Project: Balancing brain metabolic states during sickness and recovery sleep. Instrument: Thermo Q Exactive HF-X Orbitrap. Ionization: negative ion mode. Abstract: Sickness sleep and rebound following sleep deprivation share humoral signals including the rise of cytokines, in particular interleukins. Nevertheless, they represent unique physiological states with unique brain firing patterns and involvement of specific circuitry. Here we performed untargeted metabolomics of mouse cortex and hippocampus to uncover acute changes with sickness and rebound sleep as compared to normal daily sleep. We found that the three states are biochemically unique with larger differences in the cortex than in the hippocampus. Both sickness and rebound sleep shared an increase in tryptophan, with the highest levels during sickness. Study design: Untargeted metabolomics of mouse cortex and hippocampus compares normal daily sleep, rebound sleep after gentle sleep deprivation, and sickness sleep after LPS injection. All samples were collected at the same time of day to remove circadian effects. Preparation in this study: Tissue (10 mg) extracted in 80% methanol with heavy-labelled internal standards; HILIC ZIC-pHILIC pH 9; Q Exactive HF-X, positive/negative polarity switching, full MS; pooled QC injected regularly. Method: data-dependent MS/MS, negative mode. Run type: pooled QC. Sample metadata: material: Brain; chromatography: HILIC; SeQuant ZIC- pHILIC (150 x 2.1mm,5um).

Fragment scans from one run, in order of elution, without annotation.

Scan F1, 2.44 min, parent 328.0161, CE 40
m/z: 116.9284 Int.: 100; m/z: 99.9256 Int.: 4

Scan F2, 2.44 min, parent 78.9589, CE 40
m/z: 78.9589 Int.: 100; m/z: 78.9187 Int.: 5; m/z: 79.0300 Int.: 1

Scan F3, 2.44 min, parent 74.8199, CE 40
m/z: 59.4457 Int.: 100; m/z: 54.5894 Int.: 97; m/z: 70.5514 Int.: 87

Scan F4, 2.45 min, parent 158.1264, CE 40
m/z: 158.1267 Int.: 100; m/z: 97.0653 Int.: 2; m/z: 115.0764 Int.: 2; m/z: 59.0136 Int.: 2; m/z: 132.0566 Int.: 2

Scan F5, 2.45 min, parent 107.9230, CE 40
m/z: 99.9257 Int.: 100; m/z: 100.9258 Int.: 11; m/z: 81.0456 Int.: 7; m/z: 65.0141 Int.: 7; m/z: 60.0721 Int.: 6; m/z: 78.9626 Int.: 6

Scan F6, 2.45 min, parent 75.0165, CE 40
m/z: 75.0086 Int.: 100

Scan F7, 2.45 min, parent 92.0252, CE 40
m/z: 75.9901 Int.: 100; m/z: 74.9907 Int.: 26; m/z: 75.9942 Int.: 15; m/z: 92.0258 Int.: 10; m/z: 65.0142 Int.: 8; m/z: 60.9666 Int.: 8; m/z: 59.9669 Int.: 5

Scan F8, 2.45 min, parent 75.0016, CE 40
m/z: 59.9670 Int.: 100

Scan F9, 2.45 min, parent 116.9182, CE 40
m/z: 99.9257 Int.: 100

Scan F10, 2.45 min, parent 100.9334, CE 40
m/z: 100.9334 Int.: 100; m/z: 57.0344 Int.: 6

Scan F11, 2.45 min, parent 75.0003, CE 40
m/z: 59.9670 Int.: 100

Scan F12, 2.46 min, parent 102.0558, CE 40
m/z: 102.0559 Int.: 100; m/z: 73.0296 Int.: 45; m/z: 66.0043 Int.: 6

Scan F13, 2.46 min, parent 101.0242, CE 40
m/z: 101.0239 Int.: 100; m/z: 76.9143 Int.: 53

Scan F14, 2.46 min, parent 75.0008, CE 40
m/z: 50.1349 Int.: 100; m/z: 70.4390 Int.: 100; m/z: 71.4286 Int.: 85; m/z: 70.5655 Int.: 83

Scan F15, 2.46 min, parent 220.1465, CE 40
m/z: 220.1466 Int.: 100; m/z: 205.1233 Int.: 28; m/z: 148.0533 Int.: 6; m/z: 134.0691 Int.: 2; m/z: 117.9284 Int.: 1

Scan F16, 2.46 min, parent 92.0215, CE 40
m/z: 75.9901 Int.: 100; m/z: 74.9907 Int.: 31; m/z: 92.0212 Int.: 11; m/z: 65.0143 Int.: 9; m/z: 59.9669 Int.: 7; m/z: 60.9666 Int.: 6

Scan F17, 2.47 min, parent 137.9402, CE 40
m/z: 108.0215 Int.: 100; m/z: 111.9374 Int.: 29; m/z: 137.9404 Int.: 17

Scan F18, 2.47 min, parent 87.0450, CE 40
m/z: 87.0450 Int.: 100; m/z: 59.9986 Int.: 1

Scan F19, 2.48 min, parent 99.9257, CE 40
m/z: 99.9257 Int.: 100; m/z: 58.0296 Int.: 18

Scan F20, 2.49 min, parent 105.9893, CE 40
m/z: 78.9590 Int.: 100; m/z: 59.9963 Int.: 99; m/z: 65.0144 Int.: 53; m/z: 64.0191 Int.: 39; m/z: 105.9893 Int.: 13

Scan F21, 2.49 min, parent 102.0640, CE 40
m/z: 102.0639 Int.: 100; m/z: 73.0294 Int.: 64; m/z: 57.0588 Int.: 9; m/z: 75.9957 Int.: 9

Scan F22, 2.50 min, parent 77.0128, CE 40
m/z: 59.9851 Int.: 100; m/z: 77.0130 Int.: 66; m/z: 59.9670 Int.: 17; m/z: 74.9907 Int.: 15; m/z: 61.9639 Int.: 11

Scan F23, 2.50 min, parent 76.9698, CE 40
m/z: 76.9700 Int.: 100; m/z: 59.9851 Int.: 19; m/z: 59.9671 Int.: 3; m/z: 61.9638 Int.: 1

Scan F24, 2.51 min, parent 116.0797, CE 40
m/z: 99.9257 Int.: 100

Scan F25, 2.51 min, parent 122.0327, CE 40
m/z: 122.0335 Int.: 100; m/z: 94.0378 Int.: 51; m/z: 94.0298 Int.: 40; m/z: 93.0345 Int.: 19; m/z: 91.9391 Int.: 16; m/z: 78.9588 Int.: 15; m/z: 81.0456 Int.: 14

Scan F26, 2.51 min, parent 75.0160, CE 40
m/z: 53.9620 Int.: 100; m/z: 66.8104 Int.: 88; m/z: 52.3605 Int.: 82; m/z: 55.4318 Int.: 76; m/z: 68.4989 Int.: 73

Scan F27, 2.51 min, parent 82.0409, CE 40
m/z: 82.0409 Int.: 100; m/z: 60.5646 Int.: 10

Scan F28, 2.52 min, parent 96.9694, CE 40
m/z: 78.9590 Int.: 100; m/z: 96.9696 Int.: 18; m/z: 78.9669 Int.: 15

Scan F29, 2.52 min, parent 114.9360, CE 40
m/z: 114.9343 Int.: 100; m/z: 97.9312 Int.: 20; m/z: 71.0502 Int.: 3; m/z: 71.0138 Int.: 2; m/z: 99.9258 Int.: 2

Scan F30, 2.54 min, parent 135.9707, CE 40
m/z: 109.9419 Int.: 100; m/z: 135.9706 Int.: 23

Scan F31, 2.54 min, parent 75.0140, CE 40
m/z: 51.0982 Int.: 100

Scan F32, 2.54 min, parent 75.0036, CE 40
m/z: 69.4622 Int.: 100; m/z: 55.8443 Int.: 98

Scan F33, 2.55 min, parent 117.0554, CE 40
m/z: 99.9257 Int.: 100; m/z: 100.9257 Int.: 5

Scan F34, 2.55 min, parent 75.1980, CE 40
m/z: 51.3237 Int.: 100; m/z: 58.3871 Int.: 94

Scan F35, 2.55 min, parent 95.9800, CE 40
m/z: 77.9695 Int.: 100; m/z: 95.9801 Int.: 41; m/z: 78.9588 Int.: 14

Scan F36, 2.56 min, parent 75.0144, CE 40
m/z: 53.1170 Int.: 100; m/z: 54.7734 Int.: 82

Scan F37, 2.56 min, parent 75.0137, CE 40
m/z: 75.0087 Int.: 100

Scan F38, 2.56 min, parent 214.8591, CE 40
m/z: 197.8563 Int.: 100; m/z: 214.8592 Int.: 80; m/z: 116.9283 Int.: 44; m/z: 114.9339 Int.: 38; m/z: 197.8358 Int.: 6

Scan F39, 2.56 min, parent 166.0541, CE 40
m/z: 68.9957 Int.: 100; m/z: 79.9573 Int.: 20; m/z: 151.0070 Int.: 5; m/z: 149.0092 Int.: 5

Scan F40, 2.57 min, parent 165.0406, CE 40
m/z: 149.0094 Int.: 100; m/z: 79.9573 Int.: 34; m/z: 165.0409 Int.: 20; m/z: 121.0293 Int.: 13; m/z: 74.9906 Int.: 8; m/z: 91.0219 Int.: 5

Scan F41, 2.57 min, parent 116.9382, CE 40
m/z: 99.9257 Int.: 100

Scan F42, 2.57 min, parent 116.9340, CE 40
m/z: 99.9257 Int.: 100

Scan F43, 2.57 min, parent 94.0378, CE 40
m/z: 76.9700 Int.: 100; m/z: 94.0377 Int.: 96; m/z: 66.0348 Int.: 10; m/z: 75.9901 Int.: 5

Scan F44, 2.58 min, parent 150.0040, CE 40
m/z: 150.0037 Int.: 100; m/z: 78.9589 Int.: 59; m/z: 136.0163 Int.: 7; m/z: 121.0288 Int.: 5; m/z: 108.0566 Int.: 3; m/z: 91.0182 Int.: 3

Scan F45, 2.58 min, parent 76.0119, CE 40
m/z: 76.0120 Int.: 100; m/z: 62.8379 Int.: 10

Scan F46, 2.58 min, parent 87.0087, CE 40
m/z: 87.0087 Int.: 100; m/z: 58.9179 Int.: 36

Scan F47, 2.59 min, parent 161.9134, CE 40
m/z: 115.9206 Int.: 100; m/z: 161.9137 Int.: 19

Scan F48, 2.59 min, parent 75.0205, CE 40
m/z: 59.9671 Int.: 100; m/z: 67.4277 Int.: 82

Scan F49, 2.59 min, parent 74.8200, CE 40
m/z: 55.1385 Int.: 100; m/z: 59.9672 Int.: 88; m/z: 56.0452 Int.: 82

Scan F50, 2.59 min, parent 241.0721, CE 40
m/z: 241.0727 Int.: 100; m/z: 184.0018 Int.: 89; m/z: 225.0256 Int.: 31; m/z: 79.9570 Int.: 11; m/z: 176.9937 Int.: 9; m/z: 231.8915 Int.: 8; m/z: 196.9030 Int.: 5; m/z: 198.0682 Int.: 4; m/z: 225.0517 Int.: 4; m/z: 176.1176 Int.: 4; m/z: 215.8642 Int.: 4

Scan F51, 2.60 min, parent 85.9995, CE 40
m/z: 85.9996 Int.: 100; m/z: 59.4359 Int.: 1

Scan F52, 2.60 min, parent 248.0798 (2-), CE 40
m/z: 248.0800 Int.: 100; m/z: 184.0017 Int.: 85; m/z: 184.5043 Int.: 14; m/z: 176.9938 Int.: 7; m/z: 79.9571 Int.: 5; m/z: 191.0099 Int.: 4

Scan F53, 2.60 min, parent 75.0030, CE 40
m/z: 75.0087 Int.: 100; m/z: 74.2442 Int.: 6

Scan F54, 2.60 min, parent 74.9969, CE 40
m/z: 59.9671 Int.: 100; m/z: 73.0293 Int.: 16

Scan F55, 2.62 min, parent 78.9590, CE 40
m/z: 78.9589 Int.: 100; m/z: 64.0065 Int.: 2

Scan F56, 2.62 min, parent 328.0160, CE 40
m/z: 116.9284 Int.: 100; m/z: 99.9255 Int.: 5

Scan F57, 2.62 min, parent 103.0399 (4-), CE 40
m/z: 103.0400 Int.: 100; m/z: 227.3265 Int.: 64; m/z: 57.0343 Int.: 63; m/z: 59.0135 Int.: 29; m/z: 304.2795 Int.: 27; m/z: 117.9185 Int.: 18; m/z: 71.0500 Int.: 15; m/z: 196.5741 Int.: 11; m/z: 351.0759 Int.: 11; m/z: 60.1086 Int.: 10; m/z: 76.9624 Int.: 10; m/z: 157.1334 Int.: 10; m/z: 74.7876 Int.: 10; m/z: 82.1125 Int.: 10

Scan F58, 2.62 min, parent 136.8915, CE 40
m/z: 136.8916 Int.: 100; m/z: 93.0344 Int.: 20; m/z: 111.9377 Int.: 16; m/z: 110.9453 Int.: 10; m/z: 109.9418 Int.: 7; m/z: 99.9256 Int.: 5; m/z: 108.0222 Int.: 4; m/z: 81.0286 Int.: 2; m/z: 113.9251 Int.: 2; m/z: 85.8839 Int.: 2

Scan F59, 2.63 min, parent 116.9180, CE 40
m/z: 99.9257 Int.: 100

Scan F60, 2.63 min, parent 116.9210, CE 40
m/z: 99.9257 Int.: 100
